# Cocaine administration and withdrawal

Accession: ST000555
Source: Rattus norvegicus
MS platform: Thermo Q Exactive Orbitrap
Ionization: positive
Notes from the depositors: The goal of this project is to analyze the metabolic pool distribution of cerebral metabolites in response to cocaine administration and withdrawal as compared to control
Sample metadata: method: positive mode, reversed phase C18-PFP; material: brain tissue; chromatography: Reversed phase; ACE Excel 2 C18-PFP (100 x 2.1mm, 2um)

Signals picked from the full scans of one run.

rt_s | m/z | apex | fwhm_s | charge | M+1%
166 | 289.0 | 3.8e4 | 2 | - | -
166 | 669.9 | 1.4e5 | 4 | - | -
166 | 464.3 | 6.0e4 | 1 | - | -
166 | 667.3 | 5.1e4 | 2 | - | -
166 | 882.3 | 4.2e4 | 4 | - | -
167 | 95.9 | 1.5e5 | 14 | - | -
167 | 670.6 | 1.2e5 | 4 | - | -
167 | 892.3 | 8.7e4 | 2 | - | -
167 | 573.5 | 8.0e4 | 2 | - | -
167 | 543.6 | 5.9e4 | 3 | - | -
167 | 692.6 | 5.7e4 | 2 | 1 | 28
167 | 557.7 | 5.3e4 | 2 | - | -
167 | 696.7 | 4.8e4 | 3 | - | -
167 | 646.7 | 4.2e4 | 4 | - | -
167 | 906.8 | 4.2e4 | 3 | - | -
167 | 681.4 | 3.8e4 | 4 | - | -
167 | 682.6 | 3.7e4 | 6 | - | -
167 | 396.9 | 3.3e4 | 4 | - | -
167 | 725.5 | 3.3e4 | 2 | - | -
167 | 186.1 | 1.1e5 | 7 | - | -
167 | 653.0 | 9.0e4 | 3 | - | -
167 | 212.2 | 5.0e4 | 7 | - | -
167 | 544.4 | 4.7e4 | 3 | - | -
167 | 701.2 | 4.5e4 | 2 | - | -
167 | 646.3 | 4.3e4 | 4 | - | -
167 | 407.2 | 3.7e4 | 5 | - | -
167 | 672.2 | 3.6e4 | 4 | - | -
167 | 815.2 | 9.3e4 | 3 | - | -
167 | 618.4 | 7.3e4 | 4 | - | -
167 | 947.2 | 4.6e4 | 3 | 1 | 75
167 | 568.8 | 3.9e4 | 4 | - | -
167 | 678.3 | 3.8e4 | 6 | - | -
167 | 339.3 | 3.7e4 | 2 | - | -
167 | 562.5 | 3.6e4 | 3 | - | -
167 | 527.4 | 3.3e4 | 2 | - | -
168 | 561.6 | 5.8e4 | 3 | - | -
168 | 373.1 | 5.1e4 | 3 | - | -
168 | 842.5 | 4.7e4 | 2 | - | -
168 | 595.1 | 4.5e4 | 2 | - | -
168 | 165.1 | 4.5e4 | 4 | - | -
